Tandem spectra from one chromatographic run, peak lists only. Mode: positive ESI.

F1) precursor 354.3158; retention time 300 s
<331.301, 1.000>
<313.291, 0.419>
<332.306, 0.299>
<131.089, 0.209>
<117.073, 0.131>
<149.105, 0.118>
<113.078, 0.095>
<77.005, 0.092>
<132.087, 0.092>
<289.254, 0.084>
<127.157, 0.080>
<220.938, 0.080>
<86.047, 0.077>
<350.313, 0.077>
<314.289, 0.075>
<333.136, 0.075>
<95.014, 0.073>
<295.155, 0.069>
<89.041, 0.067>
<295.273, 0.067>
<80.945, 0.065>
<293.208, 0.065>
<115.083, 0.062>
<189.003, 0.062>
<333.300, 0.056>
<165.929, 0.049>
<333.247, 0.045>
<314.255, 0.037>

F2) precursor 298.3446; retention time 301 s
<298.346, 1.000>
<201.937, 0.055>
<137.139, 0.054>
<139.105, 0.050>
<253.248, 0.050>
<269.930, 0.050>
<253.177, 0.039>
<160.987, 0.038>
<263.238, 0.035>
<209.109, 0.027>
<151.146, 0.023>

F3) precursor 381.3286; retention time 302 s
<381.327, 1.000>
<133.972, 0.113>
<254.811, 0.096>
<95.084, 0.078>
<80.947, 0.076>
<321.245, 0.073>
<363.312, 0.070>
<162.900, 0.064>
<238.092, 0.064>
<264.925, 0.061>
<260.903, 0.058>
<365.299, 0.052>
<372.805, 0.049>

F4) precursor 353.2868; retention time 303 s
<331.305, 1.000>
<314.296, 0.203>
<295.279, 0.191>
<353.282, 0.191>
<332.314, 0.150>
<131.086, 0.124>
<149.100, 0.124>
<121.069, 0.117>
<351.203, 0.112>
<80.946, 0.110>
<142.975, 0.103>
<289.051, 0.103>
<129.074, 0.100>
<83.026, 0.093>
<145.098, 0.093>
<135.003, 0.091>
<293.278, 0.088>
<310.183, 0.088>
<313.277, 0.086>
<75.026, 0.084>
<99.063, 0.084>
<111.114, 0.081>
<101.040, 0.079>
<117.069, 0.076>
<333.271, 0.072>
<251.273, 0.069>
<267.156, 0.064>
<282.276, 0.064>

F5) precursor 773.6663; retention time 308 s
<184.073, 1.000>
<443.819, 0.134>
<156.945, 0.091>
<430.757, 0.091>
<709.810, 0.085>
<347.236, 0.077>
<485.196, 0.077>
<401.212, 0.074>
<601.112, 0.074>
<396.918, 0.063>
<662.176, 0.063>
<771.313, 0.063>
<495.859, 0.060>
<575.761, 0.060>
<755.634, 0.060>
<465.300, 0.057>
<731.564, 0.057>
<770.347, 0.057>
<662.018, 0.054>
<378.183, 0.051>
<503.818, 0.048>
<546.851, 0.048>
<343.215, 0.046>
<717.172, 0.046>

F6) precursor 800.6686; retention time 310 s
<184.072, 1.000>
<465.206, 0.051>
<782.670, 0.047>
<360.997, 0.045>
<111.014, 0.039>
<372.914, 0.037>
<578.117, 0.037>
<472.188, 0.035>
<576.209, 0.035>
<797.689, 0.034>
<714.189, 0.033>
<796.610, 0.033>
<128.949, 0.032>
<425.178, 0.032>
<613.553, 0.030>
<468.813, 0.029>
<756.742, 0.029>
<787.440, 0.029>
<354.850, 0.027>
<407.311, 0.027>
<450.213, 0.027>
<294.885, 0.026>
<655.411, 0.024>
<580.850, 0.022>
<324.733, 0.021>

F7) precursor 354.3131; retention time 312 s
<331.303, 1.000>
<313.288, 0.342>
<332.302, 0.330>
<77.005, 0.241>
<99.061, 0.212>
<117.074, 0.200>
<111.062, 0.145>
<314.290, 0.137>
<131.085, 0.135>
<97.061, 0.111>
<161.100, 0.104>
<147.023, 0.101>
<307.217, 0.099>
<95.016, 0.089>
<113.074, 0.084>
<183.153, 0.082>
<221.921, 0.082>
<149.095, 0.077>
<295.279, 0.075>
<163.904, 0.067>
<109.103, 0.063>
<121.063, 0.063>
<147.083, 0.063>
<170.143, 0.063>
<331.262, 0.063>
<351.314, 0.060>
<215.175, 0.058>
<251.244, 0.058>

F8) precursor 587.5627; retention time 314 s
<471.187, 1.000>
<135.117, 0.972>
<309.867, 0.945>
<547.373, 0.945>
<151.109, 0.888>
<177.130, 0.888>
<304.977, 0.888>
<513.311, 0.861>
<585.028, 0.861>
<243.059, 0.806>
<387.248, 0.806>
<411.328, 0.778>
<558.112, 0.778>
<299.257, 0.722>
<172.067, 0.694>
<510.722, 0.694>
<585.362, 0.694>
<442.193, 0.667>
<585.409, 0.667>
<502.776, 0.639>
<568.642, 0.639>
<297.120, 0.611>
<569.303, 0.611>
<469.667, 0.528>
<585.068, 0.528>
<503.397, 0.500>
<553.415, 0.472>

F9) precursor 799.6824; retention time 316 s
<184.073, 1.000>
<185.078, 0.064>
<343.777, 0.042>
<437.188, 0.040>
<184.107, 0.037>
<357.168, 0.036>
<507.012, 0.036>
<138.910, 0.034>
<371.251, 0.034>
<125.000, 0.033>
<216.921, 0.033>
<177.081, 0.031>
<451.237, 0.030>
<491.916, 0.030>
<602.083, 0.030>
<499.158, 0.029>
<636.846, 0.029>
<403.966, 0.028>
<622.072, 0.028>
<325.204, 0.027>
<755.016, 0.027>
<337.161, 0.026>
<463.207, 0.026>
<254.884, 0.025>
<313.061, 0.025>
<717.334, 0.024>
<606.350, 0.023>
<615.317, 0.023>

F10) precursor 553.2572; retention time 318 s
<553.258, 1.000>
<550.635, 0.369>
<551.635, 0.356>
<393.293, 0.128>
<483.351, 0.118>
<189.114, 0.102>
<364.198, 0.102>
<353.265, 0.099>
<379.284, 0.091>
<358.239, 0.086>
<551.255, 0.083>
<473.135, 0.078>
<410.966, 0.072>
<517.446, 0.070>
<551.355, 0.070>
<90.975, 0.067>
<374.760, 0.067>
<457.413, 0.067>
<510.956, 0.067>
<550.722, 0.067>
<550.307, 0.064>
<469.334, 0.061>
<550.402, 0.059>
<490.999, 0.056>
<128.950, 0.053>
<404.814, 0.053>
<514.348, 0.053>
<379.180, 0.051>

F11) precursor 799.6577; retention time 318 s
<184.073, 1.000>
<185.069, 0.072>
<288.005, 0.056>
<478.883, 0.056>
<563.228, 0.053>
<795.650, 0.051>
<755.020, 0.048>
<254.909, 0.043>
<629.281, 0.043>
<688.157, 0.043>
<252.100, 0.042>
<467.299, 0.042>
<271.798, 0.037>
<307.959, 0.037>
<443.316, 0.037>
<663.390, 0.037>
<563.293, 0.034>
<701.133, 0.034>
<465.806, 0.032>
<603.237, 0.032>
<781.642, 0.032>
<186.067, 0.030>
<498.949, 0.030>
<684.835, 0.030>
<782.629, 0.030>
<683.341, 0.029>
<796.291, 0.029>
<274.141, 0.027>

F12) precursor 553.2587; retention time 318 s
<553.260, 1.000>
<551.629, 0.288>
<550.634, 0.277>
<226.952, 0.113>
<189.110, 0.096>
<252.945, 0.096>
<465.269, 0.085>
<525.289, 0.079>
<107.965, 0.076>
<242.845, 0.073>
<279.222, 0.073>
<236.921, 0.071>
<100.082, 0.068>
<357.278, 0.068>
<551.380, 0.068>
<394.968, 0.062>
<412.969, 0.059>
<514.340, 0.059>
<258.903, 0.056>
<334.174, 0.056>
<402.912, 0.054>
<404.681, 0.054>
<457.188, 0.051>
<508.782, 0.051>
<551.429, 0.051>
<412.131, 0.048>
<551.294, 0.048>
<372.707, 0.045>

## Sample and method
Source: Homo sapiens
Instrument: maXis
Preparation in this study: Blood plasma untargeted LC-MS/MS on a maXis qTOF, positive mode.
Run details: time: 480 min after dosing; treatment: probe drugs (omeprazole, dextromethorphan, caffeine, midazolam); material: blood plasma; clinical group: after antibiotics; method: LC-MS/MS positive mode maXis
Dataset: INN - Drug Metabolism Blood
